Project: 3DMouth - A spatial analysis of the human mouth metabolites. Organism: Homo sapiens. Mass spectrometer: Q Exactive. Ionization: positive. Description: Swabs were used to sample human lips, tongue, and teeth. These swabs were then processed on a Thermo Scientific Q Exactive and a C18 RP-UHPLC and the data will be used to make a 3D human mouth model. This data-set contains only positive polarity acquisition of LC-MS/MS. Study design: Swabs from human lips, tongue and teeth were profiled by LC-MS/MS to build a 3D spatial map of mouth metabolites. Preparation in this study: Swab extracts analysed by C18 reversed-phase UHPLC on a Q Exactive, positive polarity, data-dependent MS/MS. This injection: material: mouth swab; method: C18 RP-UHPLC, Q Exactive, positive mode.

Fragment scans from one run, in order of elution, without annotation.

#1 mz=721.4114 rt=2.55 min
  111.0443  48
  114.0916  401
  155.0702  293
  156.0735  28
  158.1174  999
  159.1209  87
  173.0807  78
  217.1068  46
  477.2326  39
  721.4108  285

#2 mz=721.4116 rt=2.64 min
  111.0442  43
  114.0916  391
  155.0702  283
  158.1175  999
  159.1209  83
  173.0807  81
  217.1069  47
  389.1801  27
  477.2326  40
  721.4108  274

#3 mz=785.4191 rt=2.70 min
  114.0916  395
  155.0703  135
  158.1175  999
  159.1210  89
  173.0810  78
  217.1071  46
  219.0764  152
  261.1330  39
  325.1393  52
  785.4169  265

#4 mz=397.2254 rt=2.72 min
  95.0164  216
  103.0757  999
  109.0319  108
  114.0930  66
  123.0918  134
  135.0473  90
  147.0471  209
  147.1017  122
  149.0713  54
  191.0732  70

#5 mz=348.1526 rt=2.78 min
  114.0916  30
  175.0451  38
  188.0794  240
  189.0829  28
  214.0584  32
  217.1069  34
  232.0691  472
  233.0725  53
  331.1261  29
  348.1529  999

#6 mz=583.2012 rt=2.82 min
  193.0972  18
  303.0948  999
  304.0980  175
  305.1004  15

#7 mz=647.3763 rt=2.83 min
  114.0916  420
  155.0702  446
  158.1175  999
  159.1210  103
  163.0278  108
  187.0964  88
  191.0224  101
  367.0699  81
  403.1955  118
  647.3745  320

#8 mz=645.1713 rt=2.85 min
  119.0017  64
  145.0170  64
  158.1176  50
  163.0277  578
  181.0382  156
  191.0226  843
  209.0331  165
  365.0653  999
  366.0686  184
  383.0756  180

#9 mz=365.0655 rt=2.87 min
  84.9602  75
  114.0916  114
  119.0017  162
  145.0169  87
  158.1174  100
  163.0276  955
  181.0382  249
  191.0225  999
  209.0331  194
  365.0654  329

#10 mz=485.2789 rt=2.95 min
  89.0601  66
  95.0163  139
  103.0757  999
  114.0915  74
  123.0919  100
  147.0471  194
  147.1015  193
  158.1176  113
  191.0733  68
  241.1796  50

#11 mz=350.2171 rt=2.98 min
  111.0444  420
  129.0549  173
  149.0730  573
  155.0702  683
  173.0809  453
  185.0808  614
  203.0946  496
  217.1068  289
  305.1591  954
  350.2169  999

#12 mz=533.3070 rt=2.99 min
  89.0602  573
  103.0757  999
  133.0859  410
  147.1015  372
  149.0709  121
  177.1119  115
  193.0971  832
  194.1005  97
  385.2427  122
  533.3036  206

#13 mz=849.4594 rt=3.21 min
  111.0443  54
  114.0916  415
  155.0702  281
  158.1176  999
  159.1210  86
  173.0809  119
  217.1068  71
  436.2313  27
  605.2788  24
  849.4589  190

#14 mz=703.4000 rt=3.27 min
  111.0442  27
  114.0916  391
  115.0948  24
  155.0702  270
  156.0735  28
  158.1175  999
  159.1210  81
  173.0807  32
  459.2224  59
  703.4001  245

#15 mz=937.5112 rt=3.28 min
  111.0443  54
  114.0916  410
  115.0948  26
  155.0702  308
  156.0735  23
  158.1174  999
  159.1209  80
  173.0808  76
  217.1069  47
  937.5109  116

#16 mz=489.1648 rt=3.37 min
  163.0277  278
  181.0382  70
  251.0800  999
  252.0832  98
  255.0536  83
  273.0643  397
  291.0747  100
  361.1166  338
  362.1200  65
  489.1647  766

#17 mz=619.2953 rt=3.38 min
  123.0918  995
  149.0709  999
  155.0702  365
  173.0809  235
  193.0971  242
  217.1069  420
  255.1337  234
  259.1075  296
  297.1343  230
  365.1705  215

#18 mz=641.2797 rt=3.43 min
  114.0926  20
  155.0721  19
  158.1191  9
  337.1338  19
  345.1527  38
  407.1740  9
  493.2182  50
  519.1948  223
  520.1998  53
  641.2789  999

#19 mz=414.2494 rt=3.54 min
  89.0602  258
  100.0761  275
  103.0758  301
  123.0918  446
  149.0709  314
  149.1072  207
  167.1178  999
  193.0970  323
  222.1600  335
  341.1609  387

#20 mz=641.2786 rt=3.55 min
  155.0702  33
  173.0812  19
  193.0999  14
  217.1076  17
  345.1510  28
  493.2157  45
  494.2276  14
  519.1946  199
  520.1984  60
  641.2791  999

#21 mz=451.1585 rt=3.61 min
  111.0443  48
  114.0916  454
  155.0701  202
  173.0808  107
  177.1272  45
  217.1069  98
  219.0762  88
  229.1546  35
  433.2067  71
  451.1586  999

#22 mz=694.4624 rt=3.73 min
  87.0445  39
  89.0602  163
  103.0757  999
  104.0790  51
  117.0911  40
  133.0859  116
  147.1015  442
  148.1048  38
  219.0762  245
  220.0795  31

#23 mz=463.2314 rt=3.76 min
  114.0918  30
  123.0918  177
  149.0709  56
  155.0703  41
  219.0767  42
  249.0869  49
  268.0833  163
  271.1560  26
  403.1502  27
  463.2302  999

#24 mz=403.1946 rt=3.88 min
  83.0497  96
  89.0602  79
  111.0443  172
  129.0546  89
  132.0550  98
  155.0702  999
  156.0736  91
  187.0964  201
  219.0763  74
  403.2006  98

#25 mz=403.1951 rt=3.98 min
  83.0497  87
  111.0443  158
  113.0599  36
  127.0754  55
  129.0547  77
  155.0702  999
  156.0736  106
  187.0964  219
  359.1705  40
  403.1997  92

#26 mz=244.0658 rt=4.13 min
  83.0497  308
  85.0653  306
  111.0443  380
  114.0916  936
  145.0220  432
  155.0702  999
  178.9999  581
  180.0429  662
  189.0482  394
  244.0666  920

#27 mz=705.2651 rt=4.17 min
  103.0757  124
  155.0701  102
  158.1175  142
  163.0276  254
  251.0799  999
  252.0833  87
  273.0642  575
  291.0750  172
  361.1167  470
  705.2639  879

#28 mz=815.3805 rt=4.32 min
  111.0443  210
  149.0708  243
  155.0701  999
  173.0807  525
  193.0971  295
  213.1020  158
  217.1069  583
  259.1075  406
  365.1703  269
  433.2065  292

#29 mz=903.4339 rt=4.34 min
  111.0443  180
  149.0709  209
  155.0702  999
  173.0808  311
  193.0971  266
  213.1021  132
  217.1069  413
  259.1075  311
  365.1704  177
  433.2065  205

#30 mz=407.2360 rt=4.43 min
  111.0443  256
  129.0911  491
  155.0702  999
  156.0735  111
  173.0808  931
  174.0841  108
  217.1069  596
  261.1330  183
  389.1802  393
  390.1835  121

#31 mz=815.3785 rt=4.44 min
  111.0443  241
  149.0709  204
  155.0702  999
  173.0808  515
  193.0971  276
  213.1020  114
  217.1069  494
  259.1075  403
  365.1703  227
  433.2065  209

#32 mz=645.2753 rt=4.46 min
  107.0705  170
  111.0443  242
  149.0709  553
  155.0702  999
  173.0808  276
  193.0971  425
  217.1069  467
  219.0762  775
  259.1074  227
  365.1704  408

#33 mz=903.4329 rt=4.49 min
  111.0443  194
  149.0709  166
  155.0701  999
  173.0807  288
  193.0970  214
  213.1019  91
  217.1068  331
  259.1074  306
  365.1702  145
  433.2065  157

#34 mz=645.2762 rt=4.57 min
  107.0706  182
  111.0443  247
  149.0710  587
  155.0702  999
  173.0809  305
  193.0972  463
  217.1070  541
  219.0763  800
  259.1077  241
  365.1705  457

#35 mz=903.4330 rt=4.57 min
  111.0443  188
  149.0710  190
  155.0702  999
  173.0809  285
  193.0972  218
  217.1069  345
  259.1076  302
  261.1332  105
  365.1705  167
  433.2065  197

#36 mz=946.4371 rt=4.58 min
  111.0444  215
  128.0708  219
  149.0710  264
  155.0703  999
  173.0809  281
  192.0767  162
  217.1071  377
  219.0764  219
  259.1075  162
  408.1765  155

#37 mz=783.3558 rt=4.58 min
  111.0444  517
  129.0547  196
  149.0710  205
  155.0703  999
  173.0809  545
  217.1070  449
  259.1076  210
  273.0968  157
  401.1807  257
  617.2805  310

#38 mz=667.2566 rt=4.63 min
  103.0757  45
  111.0444  24
  155.0702  134
  173.0809  65
  200.2370  25
  217.1069  67
  219.0765  49
  225.0428  59
  433.2057  29
  667.2584  999

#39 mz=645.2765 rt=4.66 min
  111.0443  283
  149.0710  635
  155.0702  999
  173.0809  364
  193.0971  503
  217.1069  639
  219.0763  848
  259.1075  316
  281.1130  199
  365.1703  471

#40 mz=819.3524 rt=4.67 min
  111.0444  67
  129.0548  32
  140.0682  35
  155.0702  263
  173.0808  111
  217.1069  88
  219.0768  48
  389.1804  32
  433.2138  26
  819.3516  999

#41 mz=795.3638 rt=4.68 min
  83.0497  54
  111.0443  199
  129.0547  58
  155.0702  999
  156.0736  78
  173.0808  556
  217.1069  434
  259.1075  102
  389.1804  140
  433.2066  207

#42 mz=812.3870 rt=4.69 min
  111.0443  195
  155.0702  999
  173.0808  613
  217.1069  516
  259.1075  107
  389.1801  163
  433.2065  285
  434.2099  69
  649.3068  67
  797.3691  75

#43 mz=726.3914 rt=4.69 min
  103.0758  129
  111.0443  279
  129.0547  123
  155.0702  999
  161.0809  171
  173.0808  300
  187.0964  447
  217.1069  444
  261.1330  122
  433.2066  505

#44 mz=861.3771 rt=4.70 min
  111.0443  219
  149.0709  395
  155.0702  999
  173.0808  284
  193.0971  334
  217.1069  371
  219.0763  430
  259.1075  331
  365.1704  234
  861.3724  188

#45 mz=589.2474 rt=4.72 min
  89.0602  310
  103.0757  279
  107.0706  405
  149.0709  472
  155.0702  296
  193.0607  238
  219.0763  999
  233.0919  721
  281.1130  288
  339.1548  415

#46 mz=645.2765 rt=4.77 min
  111.0443  342
  149.0709  768
  155.0701  999
  173.0808  460
  193.0970  518
  217.1069  935
  219.0762  981
  259.1075  451
  323.1135  254
  365.1702  473

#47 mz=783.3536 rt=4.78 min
  111.0443  506
  129.0548  218
  149.0710  211
  155.0702  999
  173.0809  628
  193.0972  300
  217.1070  451
  259.1077  418
  365.1705  253
  401.1805  424

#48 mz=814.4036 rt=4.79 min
  87.0446  462
  111.0443  154
  155.0702  999
  156.0737  93
  173.0809  259
  217.1069  408
  261.1333  87
  303.1437  126
  433.2068  316
  649.3050  97

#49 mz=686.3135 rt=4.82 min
  111.0443  163
  155.0702  999
  173.0809  402
  217.1069  460
  219.0763  718
  261.1330  220
  281.1127  123
  389.1804  256
  433.2067  149
  669.2859  183

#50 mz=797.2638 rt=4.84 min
  87.0446  61
  155.0701  202
  163.0276  105
  217.1070  66
  251.0799  940
  252.0833  87
  273.0642  224
  361.1167  999
  362.1201  160
  471.1535  215

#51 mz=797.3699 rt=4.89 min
  111.0443  219
  155.0702  999
  173.0809  237
  193.0971  178
  217.1070  213
  231.1126  191
  259.1075  631
  260.1108  108
  303.1336  176
  797.3689  112

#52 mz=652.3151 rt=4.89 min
  83.0497  99
  111.0443  214
  155.0701  999
  156.0735  482
  157.0751  211
  173.0807  222
  174.0840  111
  217.1068  226
  218.1102  148
  652.3145  105

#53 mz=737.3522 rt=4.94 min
  83.0496  73
  89.0601  55
  111.0443  162
  127.0754  53
  155.0701  999
  156.0735  97
  173.0807  305
  217.1068  265
  261.1329  53
  433.2063  55

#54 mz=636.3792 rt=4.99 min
  89.0602  44
  95.0163  41
  103.0757  999
  104.0790  53
  147.0471  150
  147.1015  271
  159.1017  44
  191.0732  62
  207.0866  57
  251.1127  52

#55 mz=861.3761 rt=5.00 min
  111.0443  222
  149.0709  383
  155.0702  999
  173.0809  325
  193.0971  321
  217.1069  417
  219.0763  450
  259.1075  374
  365.1702  272
  433.2063  174

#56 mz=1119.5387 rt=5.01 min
  111.0443  183
  149.0709  118
  155.0702  999
  156.0736  83
  173.0808  263
  193.0971  188
  217.1069  297
  259.1075  310
  365.1702  114
  433.2066  121

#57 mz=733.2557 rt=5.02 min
  103.0757  200
  155.0703  277
  163.0276  216
  251.0799  999
  255.0535  98
  273.0641  455
  291.0745  104
  361.1168  528
  362.1199  103
  733.2575  987

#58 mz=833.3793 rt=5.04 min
  83.0497  100
  111.0443  444
  129.0547  168
  155.0702  999
  156.0736  92
  173.0807  409
  217.1069  335
  229.1067  123
  433.2066  97
  833.3766  404

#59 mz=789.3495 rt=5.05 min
  103.0768  23
  111.0443  46
  114.0930  16
  129.0548  23
  149.0727  15
  155.0703  149
  173.0807  55
  217.1073  27
  229.1104  16
  789.3502  999

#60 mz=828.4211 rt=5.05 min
  101.0601  552
  111.0443  164
  155.0702  999
  156.0736  104
  173.0807  245
  217.1069  403
  261.1330  95
  317.1592  113
  433.2066  307
  649.3057  89

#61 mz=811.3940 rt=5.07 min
  101.0601  524
  111.0443  146
  155.0702  999
  156.0735  92
  173.0807  244
  217.1069  353
  261.1330  79
  317.1593  96
  433.2066  226
  649.3051  70

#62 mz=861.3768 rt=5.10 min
  111.0443  217
  149.0709  344
  155.0702  999
  173.0808  255
  193.0971  290
  217.1069  307
  219.0763  441
  259.1075  295
  365.1703  277
  433.2065  111

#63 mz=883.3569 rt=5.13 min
  111.0443  32
  155.0702  212
  156.0758  16
  173.0809  77
  217.1069  75
  389.1806  22
  433.2059  42
  709.3151  18
  735.2947  18
  883.3575  999

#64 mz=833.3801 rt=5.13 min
  83.0497  97
  111.0443  407
  129.0548  154
  155.0702  999
  173.0808  382
  217.1069  330
  229.1071  84
  389.1802  102
  433.2067  95
  833.3782  385

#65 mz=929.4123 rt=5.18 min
  111.0443  186
  155.0702  999
  156.0736  82
  173.0808  290
  217.1069  392
  219.0763  432
  261.1330  82
  281.1128  67
  433.2066  183
  649.3063  67

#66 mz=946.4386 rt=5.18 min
  111.0443  181
  155.0701  999
  156.0735  84
  173.0808  309
  217.1069  408
  219.0762  456
  261.1330  91
  281.1128  75
  433.2065  192
  649.3059  85

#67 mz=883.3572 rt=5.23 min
  83.0497  36
  111.0444  91
  155.0702  533
  173.0808  182
  217.1069  201
  219.0761  96
  261.1330  39
  389.1808  46
  433.2067  92
  883.3572  999

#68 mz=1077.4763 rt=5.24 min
  111.0443  234
  149.0709  270
  155.0702  999
  173.0808  288
  193.0970  270
  213.1020  132
  217.1070  307
  219.0763  330
  259.1075  338
  365.1703  163

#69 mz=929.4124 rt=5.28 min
  83.0497  69
  111.0443  187
  155.0702  999
  156.0735  69
  173.0808  271
  217.1069  355
  219.0763  389
  261.1330  65
  389.1802  59
  433.2066  161

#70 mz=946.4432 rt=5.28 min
  111.0443  175
  155.0702  999
  156.0737  97
  173.0807  270
  217.1069  389
  219.0763  397
  261.1334  94
  281.1136  61
  433.2068  202
  649.3063  90

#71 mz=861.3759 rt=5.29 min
  111.0443  239
  149.0709  405
  155.0702  999
  173.0808  309
  193.0972  293
  217.1069  432
  219.0763  453
  259.1075  397
  365.1703  288
  433.2060  191

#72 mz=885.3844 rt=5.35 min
  111.0443  161
  155.0702  999
  156.0736  90
  173.0809  321
  217.1070  313
  219.0763  439
  261.1331  97
  325.1396  63
  389.1804  99
  433.2069  105

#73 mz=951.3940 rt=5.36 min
  155.0699  17
  219.0791  7
  473.2074  7
  486.1903  7
  759.3593  6
  777.3635  9
  907.4044  22
  908.3998  11
  951.3935  999

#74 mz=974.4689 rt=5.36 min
  111.0443  173
  155.0702  999
  156.0735  78
  173.0808  293
  217.1069  391
  219.0763  466
  261.1331  84
  281.1130  71
  433.2065  210
  649.3057  90

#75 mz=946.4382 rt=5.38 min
  111.0443  189
  155.0701  999
  156.0735  87
  173.0808  291
  217.1068  398
  219.0762  480
  261.1329  93
  281.1127  81
  433.2064  207
  649.3058  80

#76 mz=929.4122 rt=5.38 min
  83.0497  65
  111.0443  200
  155.0701  999
  156.0735  83
  173.0808  282
  217.1068  346
  219.0762  460
  261.1330  76
  325.1391  65
  433.2064  156

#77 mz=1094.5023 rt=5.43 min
  111.0444  211
  149.0709  297
  155.0702  999
  173.0810  273
  193.0970  281
  213.1023  101
  217.1070  311
  219.0763  301
  259.1075  329
  365.1705  176

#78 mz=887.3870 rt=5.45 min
  155.0705  12
  887.3875  999

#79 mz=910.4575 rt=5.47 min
  83.0497  63
  111.0443  152
  127.0754  41
  155.0702  999
  156.0736  102
  173.0808  227
  217.1069  239
  389.1801  54
  433.2065  74
  865.4050  140

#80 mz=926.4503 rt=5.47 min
  83.0497  58
  111.0443  136
  155.0702  999
  156.0736  100
  173.0808  237
  217.1069  229
  389.1803  54
  433.2066  65
  865.4052  65
  909.4323  55

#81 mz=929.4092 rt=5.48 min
  83.0497  66
  111.0443  170
  155.0702  999
  156.0736  125
  173.0809  269
  217.1070  334
  219.0763  366
  261.1331  70
  281.1133  59
  433.2066  153

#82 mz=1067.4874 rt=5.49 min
  83.0497  101
  111.0443  350
  129.0547  147
  155.0702  999
  173.0808  439
  200.2372  153
  201.2406  91
  217.1069  325
  401.1805  213
  433.2064  121

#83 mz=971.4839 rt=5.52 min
  83.0497  69
  111.0443  158
  129.0548  48
  155.0702  999
  156.0736  102
  173.0808  264
  217.1069  261
  261.1331  72
  389.1801  49
  433.2065  96

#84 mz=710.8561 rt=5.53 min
  83.0497  77
  111.0443  225
  129.0546  66
  155.0702  999
  156.0735  94
  173.0808  351
  217.1069  372
  261.1330  101
  389.1801  71
  433.2065  163

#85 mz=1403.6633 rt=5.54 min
  83.0497  73
  111.0443  147
  155.0701  999
  156.0735  67
  173.0808  255
  217.1068  278
  261.1330  88
  389.1801  57
  433.2065  131
  649.3057  66

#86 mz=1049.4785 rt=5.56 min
  83.0497  86
  111.0443  403
  129.0547  125
  155.0702  999
  156.0736  87
  173.0807  362
  217.1068  267
  229.1071  105
  389.1805  72
  433.2074  90

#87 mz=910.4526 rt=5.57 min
  83.0497  61
  111.0443  171
  129.0547  47
  155.0702  999
  156.0735  112
  173.0808  241
  217.1069  227
  389.1805  55
  433.2068  66
  865.4055  98

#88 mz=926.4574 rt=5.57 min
  83.0497  59
  111.0443  164
  155.0701  999
  156.0735  69
  173.0807  281
  217.1069  282
  261.1328  64
  389.1803  69
  433.2066  98
  909.4321  65

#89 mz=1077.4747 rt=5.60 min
  111.0443  220
  149.0709  297
  155.0701  999
  173.0808  262
  193.0970  242
  217.1069  291
  219.0762  332
  259.1075  303
  365.1702  181
  433.2065  96

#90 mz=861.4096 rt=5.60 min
  111.0447  28
  149.0729  21
  155.0702  90
  173.0806  27
  217.1105  31
  219.0764  19
  259.1124  15
  270.3152  289
  271.3185  43
  861.4080  999

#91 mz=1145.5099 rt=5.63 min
  83.0496  74
  111.0442  186
  129.0546  55
  155.0701  999
  156.0735  79
  173.0807  258
  217.1068  290
  219.0761  348
  261.1328  59
  433.2063  109

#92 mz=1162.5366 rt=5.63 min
  83.0497  70
  111.0443  178
  155.0701  999
  156.0735  74
  173.0808  261
  217.1069  291
  219.0762  366
  261.1330  59
  433.2065  120
  649.3063  60

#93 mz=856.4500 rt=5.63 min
  111.0443  154
  129.0910  645
  155.0701  999
  156.0735  86
  173.0806  254
  217.1068  401
  261.1329  85
  345.1901  99
  433.2064  306
  649.3055  102

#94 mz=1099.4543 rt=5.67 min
  83.0497  35
  103.0761  27
  111.0448  89
  155.0702  502
  173.0810  134
  217.1074  186
  219.0774  83
  389.1819  28
  433.2100  71
  1099.4591  999

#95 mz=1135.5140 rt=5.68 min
  103.0761  19
  155.0703  43
  173.0816  9
  270.3152  106
  271.3196  32
  685.3027  15
  689.3030  8
  831.3644  7
  901.4069  7
  1135.5134  999

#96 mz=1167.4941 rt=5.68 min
  83.0501  21
  103.0761  76
  111.0445  33
  114.0920  25
  155.0703  203
  158.1182  37
  173.0816  85
  377.0923  21
  601.6045  22
  1167.4933  999

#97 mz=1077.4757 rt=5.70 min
  111.0443  216
  149.0710  311
  155.0702  999
  173.0809  300
  193.0972  245
  217.1070  363
  219.0763  359
  259.1075  359
  365.1703  189
  433.2058  121

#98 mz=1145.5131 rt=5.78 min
  83.0497  72
  111.0443  187
  155.0701  999
  156.0735  76
  173.0808  260
  217.1069  299
  219.0762  386
  261.1329  64
  325.1389  55
  433.2065  111

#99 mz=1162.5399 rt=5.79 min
  83.0497  61
  111.0443  172
  155.0701  999
  156.0735  80
  173.0808  266
  217.1069  328
  219.0762  399
  261.1329  70
  325.1390  61
  433.2065  131

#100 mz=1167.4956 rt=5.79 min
  111.0448  14
  155.0700  86
  156.0745  16
  173.0805  28
  217.1087  19
  219.0768  29
  689.3017  8
  1123.5068  23
  1124.4967  8
  1167.4938  999
